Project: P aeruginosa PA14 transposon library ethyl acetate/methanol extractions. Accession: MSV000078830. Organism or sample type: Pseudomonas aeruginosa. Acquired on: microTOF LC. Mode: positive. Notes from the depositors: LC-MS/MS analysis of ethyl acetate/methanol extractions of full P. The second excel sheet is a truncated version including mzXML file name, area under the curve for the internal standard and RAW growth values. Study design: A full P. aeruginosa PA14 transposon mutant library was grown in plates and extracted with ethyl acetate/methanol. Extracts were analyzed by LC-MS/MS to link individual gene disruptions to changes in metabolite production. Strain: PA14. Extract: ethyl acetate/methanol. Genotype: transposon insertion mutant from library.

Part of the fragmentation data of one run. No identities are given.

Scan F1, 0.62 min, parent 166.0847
77.0243,7 79.0393,5 91.0418,12 93.0573,4 95.0369,10 102.0348,2 103.0441,100 104.0476,7 105.0350,13 118.0563,3 119.0642,4 120.0731,74 121.0754,8

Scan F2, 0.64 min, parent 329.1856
103.0380,13 105.0277,12 107.0430,10 120.0715,100 121.0889,7 131.0429,7 149.0558,8 166.0812,46 167.0807,8 169.1304,8 186.0904,13 197.0648,9 199.1283,8 213.1211,6 214.1266,6 226.1539,6 230.1169,9 233.0305,7 249.1207,6 264.1190,12 283.1909,10 317.6690,8

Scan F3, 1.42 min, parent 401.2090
70.0500,20 98.0522,11 116.0563,9 127.0887,10 129.0292,7 130.0376,8 146.0484,9 155.0758,23 170.0516,8 173.0824,7 188.0625,11 197.1361,8 205.0768,10 207.1497,8 211.0578,10 249.0298,9 282.0868,8 284.1216,9 300.1489,8 302.1346,100 303.1407,38 380.1111,8

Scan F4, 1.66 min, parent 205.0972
91.0406,8 105.0547,12 110.0584,9 115.0467,17 116.0497,6 117.0519,29 118.0558,78 119.0632,14 128.8268,7 130.0593,19 142.0585,55 143.0652,56 144.0735,47 145.0867,9 146.0543,100 147.0558,26 158.0040,9 158.0800,5 159.0875,12 160.0941,6 170.0546,23 188.0710,27

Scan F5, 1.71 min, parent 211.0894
84.9440,8 105.0345,7 110.0653,8 132.0522,9 143.0476,5 156.0791,18 168.0630,100 169.0645,12 182.0839,7 183.0878,40 184.0829,7 195.0838,7 195.1551,6 196.0631,46 197.0609,18

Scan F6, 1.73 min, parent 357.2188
86.0816,3 98.0461,5 115.0082,3 115.0766,3 130.0420,18 146.0516,4 147.0715,30 148.0692,4 149.0715,4 159.1116,4 181.0898,3 185.1729,3 188.0672,5 189.0675,3 213.1470,3 218.0889,3 226.1062,4 227.1009,11 244.1279,100 245.1306,13 246.1215,3 270.0359,3

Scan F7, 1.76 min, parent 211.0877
86.0815,4 97.0700,3 107.0429,2 129.0590,3 140.1269,3 141.0490,4 142.0425,3 154.1135,4 167.1300,2 168.0627,100 169.0632,11 171.1090,3 182.0773,12 183.0874,50 184.0980,3 192.0746,3 196.0604,50 197.0631,6 209.1270,2

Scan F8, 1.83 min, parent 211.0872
140.0369,3 142.0449,2 168.0638,100 169.0685,14 181.0762,3 182.0785,3 183.0878,32 184.0912,4 192.0654,2 196.0592,34 197.0665,6 211.0837,85

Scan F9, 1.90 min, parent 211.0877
140.0464,4 166.0605,2 167.0559,3 168.0642,100 169.0669,16 181.0698,5 183.0881,44 184.0919,7 187.1090,2 196.0611,41 197.0596,10

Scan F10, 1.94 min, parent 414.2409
70.0497,10 84.0350,2 86.0834,7 116.0626,5 127.0746,3 130.0433,14 143.1105,12 147.0709,57 148.0697,3 171.1479,3 213.1220,25 214.1191,3 227.1026,12 228.1064,2 244.1294,100 245.1307,18 246.1344,3

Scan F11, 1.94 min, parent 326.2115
70.0492,25 94.0540,4 106.0166,3 110.0601,4 116.0601,12 124.0318,5 129.0946,3 136.9981,4 147.1089,5 166.0607,3 183.1469,5 190.0329,10 194.1142,3 213.1215,100 214.1220,16 215.1338,9 226.2020,4 228.1427,5 239.1716,3 244.1773,4 248.1660,4 256.1621,3

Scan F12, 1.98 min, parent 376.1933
70.0505,26 116.0629,12 119.0356,11 125.0635,18 136.0679,100 153.0940,9 155.0741,20 181.0992,28 183.0708,16 213.0963,14 214.1257,10 220.1444,13 229.1544,37 233.1270,61 234.1192,10 239.1286,8 279.1371,20 294.1827,17 295.1672,9 312.1898,55 313.1967,25 351.2428,10

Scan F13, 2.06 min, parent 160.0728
117.0531,20 118.0569,5 130.0554,9 132.0740,9 142.0657,8 145.0520,5 158.0687,5 160.0706,100

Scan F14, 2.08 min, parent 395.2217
101.0613,7 110.0622,41 111.0506,8 155.0845,54 168.0879,14 199.1033,12 211.1387,7 213.1288,7 217.1183,39 220.1189,7 221.0931,8 235.1177,10 245.1194,9 249.0984,32 266.1236,100 300.1497,8 314.1654,9 322.1758,10 328.1551,7 339.2108,13 356.1578,8 363.1840,8

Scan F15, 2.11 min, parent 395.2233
70.0505,13 110.0622,57 120.0759,6 155.0876,40 176.0819,11 208.1000,8 211.1426,6 217.1178,25 218.1215,9 221.0981,6 235.1189,6 238.1330,5 245.1100,9 248.1098,6 249.0975,24 266.1242,100 267.1296,11 314.1737,7 328.1439,8 339.2051,8 345.1708,7 363.1754,10

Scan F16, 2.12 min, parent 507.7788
110.0617,17 155.0856,25 180.1123,22 191.0771,27 192.0812,16 208.1023,24 213.1254,16 217.1163,96 235.1213,22 237.1131,20 266.1245,34 314.1706,100 315.1712,18 319.1939,18 328.1802,36 345.1705,32 346.1515,34 363.1805,57 364.1750,16 473.2315,16 474.2126,44 491.2364,21

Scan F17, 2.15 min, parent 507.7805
70.0490,20 110.0639,18 155.0865,19 191.0793,16 208.1053,20 209.0892,11 217.1167,100 235.1165,15 246.1247,13 249.0986,11 266.1255,30 286.1414,12 296.1579,11 314.1742,77 328.1848,21 328.6818,15 345.1720,21 346.1543,28 363.1805,32 446.2199,11 474.2120,31 491.2339,12

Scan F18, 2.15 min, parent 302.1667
70.0483,60 72.0657,18 84.0306,33 86.0813,8 91.0368,7 107.0432,11 130.0540,26 136.0689,50 137.0731,13 141.1327,7 147.0729,34 152.0753,10 169.1297,100 197.1252,50 215.1154,9 227.1021,39 230.0823,8 233.1250,57 234.1221,11 244.1288,32 245.1330,25 261.1202,8

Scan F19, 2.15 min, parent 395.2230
70.0490,31 84.0313,12 86.0817,10 110.0614,100 155.0859,99 156.0923,11 166.0587,11 176.0709,11 207.1175,11 209.0907,28 217.1139,65 221.0958,11 222.1022,11 248.1161,14 249.1000,29 266.1251,99 267.1224,11 314.1602,16 319.1870,12 322.1762,15 328.1441,26 363.1729,15

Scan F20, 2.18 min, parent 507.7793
70.0505,17 110.0603,24 116.0629,24 155.0818,17 181.0922,31 183.1426,23 208.1103,24 209.0880,23 213.1222,47 217.1167,100 218.1134,33 226.1161,22 266.1238,41 314.1712,97 315.1734,28 318.1543,24 328.1744,18 328.6696,18 346.1492,46 363.1820,53 473.2187,39 474.2097,51

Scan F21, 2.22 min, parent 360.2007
70.0723,8 104.0401,9 120.0787,7 129.0665,8 138.0823,9 148.0539,10 158.1083,8 183.1172,11 185.1007,8 188.0436,10 201.1120,9 203.0243,9 209.0446,10 213.1182,9 215.1419,15 217.1301,9 219.1353,9 229.1504,100 230.1517,25 245.7522,9 261.1342,8 263.1363,12

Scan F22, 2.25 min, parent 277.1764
70.0497,58 84.0315,39 86.0828,26 98.0464,9 130.0425,27 137.0663,17 147.0690,33 165.1325,8 167.1475,9 169.1290,49 170.1264,12 183.1461,100 184.1474,24 194.1277,7 197.1240,18 198.1225,7 211.1423,86 212.1460,16 227.1008,13 244.1277,59 245.1335,9 264.2087,21

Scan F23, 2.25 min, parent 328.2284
70.0493,15 72.0644,2 86.0819,8 104.0439,3 136.0674,2 148.1084,3 169.1295,5 172.0449,3 173.0384,3 175.1356,2 180.1104,4 183.1422,6 184.1484,2 185.1618,3 191.0820,2 208.0999,4 211.1608,2 213.1272,2 215.1382,100 216.1414,12 229.1504,18 262.1245,2

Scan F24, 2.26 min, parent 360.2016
70.0477,11 72.0678,6 83.0394,7 104.0469,14 144.1018,7 160.0946,5 164.0793,5 176.0647,5 179.9342,5 181.0836,6 201.1155,9 212.1252,5 213.1194,4 217.1399,9 229.1551,100 230.1550,14 231.1612,4 244.1465,5 245.1335,5 270.0786,6 312.1920,5 313.1309,5

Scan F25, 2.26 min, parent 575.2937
120.0706,17 183.1447,12 198.1193,14 211.1479,8 213.1097,11 217.1286,63 218.1400,11 226.1179,55 227.1190,8 229.1520,14 234.1090,20 244.1261,24 245.1245,60 314.1436,17 331.1601,36 332.1583,14 342.1825,7 383.2013,9 428.2143,100 429.2084,17 447.2615,17 530.2983,8

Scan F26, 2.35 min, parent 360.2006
70.0487,15 98.0463,3 104.0430,10 120.0741,2 181.0948,4 183.1451,4 201.1035,6 213.1215,3 229.1530,100 230.1573,13

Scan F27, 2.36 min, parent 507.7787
70.0489,15 110.0602,19 166.0773,17 181.0942,23 183.1373,20 191.0779,33 217.1180,100 223.1092,17 235.1193,18 237.1121,32 255.1127,16 266.1194,56 300.1412,16 314.1710,55 319.1624,14 328.1610,18 345.1653,17 346.1559,26 363.1790,36 473.2110,16 474.2122,34 491.2406,36

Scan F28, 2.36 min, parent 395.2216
70.0516,13 71.0557,8 110.0620,44 111.0639,9 153.0911,8 154.0786,7 155.0862,30 175.0762,7 209.0815,11 216.0794,8 217.1183,24 221.1068,14 229.1492,7 244.1560,7 248.1109,15 249.0966,20 250.0980,7 252.1633,8 266.1242,100 279.1407,7 345.1542,7 363.1749,15

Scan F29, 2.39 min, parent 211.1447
72.0317,38 86.0864,59 98.0489,68 106.0363,26 114.0830,57 115.0834,27 123.0469,24 137.0727,30 138.0596,32 138.1227,92 139.1253,47 152.0672,31 153.0593,37 154.0612,83 155.1522,33 168.0710,21 182.1378,34 183.1441,100 184.1517,29 195.1101,36 197.0620,30 209.1272,31

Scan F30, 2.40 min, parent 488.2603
70.0515,34 116.0566,18 120.0727,40 136.0672,27 147.0662,30 167.1138,19 183.1433,44 201.1212,24 211.1410,61 215.1338,16 217.1296,91 233.1278,69 244.1268,76 245.1193,43 246.1317,23 261.1248,33 263.1361,17 279.1361,28 341.1787,100 342.1877,23 358.1566,17 376.1764,21

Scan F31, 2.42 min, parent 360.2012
70.0463,5 72.0642,4 86.0860,10 104.0387,5 120.0749,11 141.0947,5 151.0080,4 166.0796,4 168.0793,4 183.1397,6 185.1224,4 201.1148,7 211.0954,4 213.1218,14 215.1339,15 229.1511,100 230.1498,8 251.1169,5 263.1399,4 312.1982,4 346.2193,5 357.9639,4

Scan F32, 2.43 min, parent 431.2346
104.0436,10 116.0612,22 120.0691,14 141.0970,44 143.0703,9 169.0926,100 170.0970,10 181.0984,6 202.0988,6 216.1277,16 217.1309,51 218.1373,15 244.1625,32 245.1296,62 247.1148,10 252.1078,7 263.1396,22 269.1394,13 287.1461,7 288.1650,6 316.1665,7 360.2019,6

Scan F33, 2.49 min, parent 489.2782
70.0485,15 86.0817,7 116.0615,13 136.0686,50 137.0699,3 183.1456,60 184.1493,5 201.1226,3 211.1431,91 212.1433,7 217.1346,3 233.1272,100 234.1322,8 245.1257,8 261.1240,75 262.1258,9 263.1370,27 279.1349,31 305.1497,5 374.2052,8 376.1848,17 377.1829,3

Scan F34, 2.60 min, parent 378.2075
70.0487,52 86.0827,100 125.0626,23 131.0743,19 139.0787,18 150.0538,15 157.0557,47 166.0854,20 167.0763,70 183.1458,57 184.1087,35 195.0753,50 201.1226,29 203.0661,23 212.1017,50 229.1559,93 239.1374,30 263.1430,16 267.1320,18 299.1346,14 309.1476,62 316.1581,16

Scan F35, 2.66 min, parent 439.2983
70.0490,5 86.0833,10 98.0482,4 116.0624,13 183.1460,85 184.1494,9 211.1426,100 212.1446,8 229.1534,22 324.2293,5 326.2079,9

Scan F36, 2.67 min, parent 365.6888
79.0394,7 84.0613,14 104.0461,8 116.0568,6 122.0544,13 129.0877,11 130.0766,20 147.1050,18 167.0788,100 195.0769,6 202.1445,6 215.0794,11 217.0625,7 217.1286,57 224.9006,9 226.1521,18 244.1657,46 244.2482,7 245.1611,11 247.1234,6 261.1242,7 282.0987,6

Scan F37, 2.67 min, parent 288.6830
70.0501,17 91.0490,9 93.0321,11 95.0435,17 110.0620,81 111.0439,12 112.0673,9 116.0620,28 154.0787,11 162.0523,11 175.0848,9 178.1299,100 179.1314,23 181.1017,10 183.1375,10 204.0977,11 205.1097,10 207.1357,20 218.1271,10 223.1564,77 234.1223,24 251.1541,66

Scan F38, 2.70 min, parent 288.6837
70.0489,23 83.0462,10 84.0546,5 86.0798,12 95.0480,11 110.0623,95 116.0608,25 117.0615,6 146.0826,4 159.0666,5 178.1303,75 179.1337,9 181.0986,7 182.1552,4 183.1441,6 188.1135,8 206.1194,10 223.1557,100 229.0750,4 251.1519,22 252.1495,15 263.1363,5

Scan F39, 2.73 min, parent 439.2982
70.0485,13 86.0824,7 98.0486,6 116.0604,13 167.1466,3 181.1332,3 183.1444,89 184.1517,8 195.1105,2 211.1415,100 212.1409,10 229.1531,38 230.1542,3 313.3779,2 324.2261,8 325.2227,3 326.2088,20 327.2151,5

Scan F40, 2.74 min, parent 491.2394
70.0488,10 104.0435,15 116.0618,28 120.0750,35 121.0748,9 181.0975,16 188.0695,8 199.1103,10 201.1053,73 217.1317,81 218.1294,13 227.1039,9 229.1015,63 230.1113,11 245.1266,53 263.1388,66 264.1375,17 328.1636,24 360.1974,15 376.1720,100 377.1764,9 394.1826,10

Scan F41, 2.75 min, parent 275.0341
86.0816,10 98.0461,8 112.0103,14 123.0057,17 124.0104,6 136.0446,6 136.9980,7 138.9523,6 139.0199,4 140.9658,14 145.0440,7 155.9911,6 156.9958,6 159.0581,7 178.0573,5 181.0296,7 192.1121,6 212.1151,6 216.0415,6 247.0457,5 259.1187,5 275.0302,100

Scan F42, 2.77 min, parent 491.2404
116.0636,13 120.0742,10 129.0875,9 153.0989,9 162.0957,10 181.0986,12 201.1023,65 211.0862,16 217.1328,100 229.1004,58 245.1270,62 246.1283,12 255.1024,10 263.1372,69 264.1346,11 328.1726,12 358.1625,17 360.1947,20 367.6645,10 376.1703,71 377.1675,17 404.4235,10

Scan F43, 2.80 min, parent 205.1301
89.0285,5 103.0382,7 116.0447,14 130.0633,10 133.0502,4 134.0521,7 142.0504,5 143.0703,5 144.0403,6 146.0517,6 147.0626,6 158.0548,13 159.0634,100 160.0600,16 162.0473,48 163.1249,14 172.0756,56 173.0791,14 175.0637,12 176.0699,17 179.0541,6 186.0893,15

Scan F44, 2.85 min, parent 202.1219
68.0410,3 90.0297,4 92.0491,2 117.0498,6 120.0370,6 121.0398,3 130.0596,5 132.0739,2 144.0401,4 146.0592,3 158.0600,7 159.0629,100 159.1335,4 160.0694,14 161.0714,2 170.1017,2 172.0712,11 175.0680,3 184.0698,3 185.0657,3 186.0904,4

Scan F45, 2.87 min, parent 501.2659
133.0502,11 136.0697,8 155.0759,23 183.1458,34 213.0826,24 217.1317,13 218.1402,7 229.0994,11 230.1125,100 231.1128,11 233.1247,21 234.1318,9 240.1657,11 245.1273,12 252.1319,15 261.1264,19 301.1870,8 302.1522,10 329.1842,6 337.2200,22 338.2144,7 365.2177,9

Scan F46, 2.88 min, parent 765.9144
127.0790,9 155.0756,26 183.1475,5 217.1396,3 229.1534,100 230.1421,5 233.1296,7 240.1685,3 245.1264,3 252.1344,3 261.1198,5 284.1424,2 302.1517,8 303.1543,2 337.2234,10 365.2181,10 376.2261,7 399.2029,3 530.2983,15 531.2958,5 594.3242,6 595.3230,3

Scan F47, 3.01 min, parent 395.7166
70.0475,27 71.0564,27 119.0396,14 120.0746,24 133.0796,8 136.0674,99 137.0694,9 148.0693,23 155.0740,20 156.0789,9 178.1256,9 217.1313,100 229.1520,34 233.1255,41 234.1278,13 236.0766,10 245.1269,58 261.1232,48 274.1577,9 290.1521,14 302.1488,22 318.1521,9

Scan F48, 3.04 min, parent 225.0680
152.0468,8 153.0468,3 170.0583,4 171.0555,4 174.9749,2 178.0491,3 179.0562,100 180.0582,9 181.0708,8 184.0701,2 197.0669,13 207.0533,25 208.0539,4

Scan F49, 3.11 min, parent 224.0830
152.0444,11 153.0395,6 170.0573,4 171.0506,8 179.0570,100 180.0587,18 181.0730,10 195.0734,3 196.0891,4 197.0681,8 207.0523,37 208.0555,4 224.0819,10

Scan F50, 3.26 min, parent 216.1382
91.0365,10 120.0387,17 128.0607,10 130.0594,9 155.0687,19 158.0597,24 159.0634,100 160.0615,32 171.9604,8 172.0673,24 173.0792,14 179.0536,9 199.0919,14 201.0213,7

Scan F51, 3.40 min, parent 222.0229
127.0528,3 152.0432,9 170.0547,3 171.0500,11 178.0231,2 179.0550,100 180.0580,3 191.0004,3 197.0693,10 207.0536,39

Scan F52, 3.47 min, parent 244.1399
128.0539,7 130.0586,41 145.0443,12 147.0558,10 158.0547,19 159.0638,100 160.0638,25 162.0498,17 172.0730,51 173.0795,9 174.0907,9 175.0592,22 176.0679,12 181.0814,9 183.0659,20 184.0701,21 188.0657,13 210.0872,18 212.1020,13 213.0952,10 216.1017,14 226.1159,11

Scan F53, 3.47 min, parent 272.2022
138.9976,7 145.0366,7 146.0517,9 149.0638,6 159.0603,46 160.0649,10 162.0604,7 168.0794,6 172.0701,31 173.0733,13 179.0542,9 184.0726,59 185.0803,20 186.0543,12 196.0731,8 198.0865,10 199.0926,6 229.1742,6 235.0006,6 253.0095,8 270.1883,49 272.2000,100

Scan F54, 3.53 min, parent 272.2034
93.0550,5 145.0365,6 145.0979,5 157.0679,8 158.0564,6 159.0653,32 160.0699,7 172.0707,58 173.0744,5 174.0485,4 175.0543,7 184.0712,27 185.0755,28 186.0854,8 198.0929,10 202.0535,5 213.1284,3 244.1558,6 253.2020,7 256.1642,7 270.1822,62 272.2009,100

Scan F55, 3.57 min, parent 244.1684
120.0740,6 130.0573,8 147.0578,7 154.0785,7 158.0602,9 159.0608,42 160.0709,6 162.0439,5 163.0517,5 168.0712,8 172.0732,8 173.0734,7 175.0572,7 176.0559,6 183.0683,15 184.0766,17 185.0790,21 186.0518,9 198.0883,8 212.0969,6 242.1588,11 244.1695,100

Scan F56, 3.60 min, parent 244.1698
93.0490,3 120.0352,4 146.0595,9 147.0551,6 159.0622,40 160.0706,5 162.0441,5 172.0737,22 173.1082,3 174.0488,3 175.0561,8 184.0713,27 185.0745,4 186.0786,3 187.0486,5 188.0962,6 202.0900,4 216.1545,4 242.1533,12 244.1682,100

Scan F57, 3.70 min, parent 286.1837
145.0514,17 146.0541,25 158.0607,21 159.0635,50 160.0671,31 162.0532,45 163.0511,14 167.0647,18 172.0807,19 174.0433,13 175.0603,67 176.0672,13 184.0704,73 185.0828,27 186.0799,34 197.0794,14 198.0884,28 214.0810,13 218.0883,14 240.1362,28 270.1856,100 284.1930,17

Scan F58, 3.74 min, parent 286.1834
146.0437,13 155.0688,11 158.0542,23 159.0601,100 160.0653,21 162.0459,14 170.0884,11 171.0673,10 172.0718,49 173.0824,10 175.0626,15 176.0675,23 184.0713,62 185.0720,22 187.0566,16 188.0668,12 198.0882,19 199.0962,14 237.0368,13 270.1857,62 284.2032,22 286.1799,99

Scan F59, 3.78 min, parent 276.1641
84.9437,11 132.0445,7 132.1618,7 145.0747,9 147.0663,8 159.0593,16 160.0663,8 163.0595,6 173.1245,6 175.0583,56 176.0614,20 178.0488,7 188.0626,18 189.0730,11 191.1767,11 202.0867,8 203.0784,10 217.1015,8 218.0511,10 244.0559,6 273.1977,8 274.1796,100

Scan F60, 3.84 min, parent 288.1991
146.0506,5 158.0550,8 159.0625,70 160.0671,11 162.0488,14 172.0715,35 175.0586,45 183.0686,12 184.0707,36 185.0819,15 186.0878,13 187.0795,8 188.0650,7 198.0881,18 202.0801,8 212.1041,11 240.1365,5 247.1431,6 268.1718,6 270.1836,100 271.1887,10 286.1803,60

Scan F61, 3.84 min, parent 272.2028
128.0467,1 139.9010,2 146.0518,2 147.0550,2 158.0522,4 159.0616,33 160.0660,5 168.0729,4 170.0521,1 172.0712,19 174.0742,1 175.0572,4 178.0491,1 184.0722,31 185.0780,12 186.0844,8 188.0698,2 198.0890,5 210.0965,1 228.1430,2 270.1859,30 272.2000,100

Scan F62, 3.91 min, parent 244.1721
158.0555,2 159.0624,59 160.0672,8 168.0782,4 172.0712,22 173.0776,2 184.0718,36 185.0807,16 186.0745,4 187.0647,1 198.0896,2 242.1520,24 244.1685,100

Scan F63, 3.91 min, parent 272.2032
120.0390,2 158.0588,2 159.0626,37 160.0640,7 162.0483,1 167.0726,1 168.0803,4 169.0771,1 172.0727,21 173.0746,6 175.0562,5 183.0595,1 184.0720,30 185.0783,26 186.0784,5 188.0711,2 192.0063,1 198.0913,3 199.0963,1 200.0981,2 270.1849,49 272.2002,100
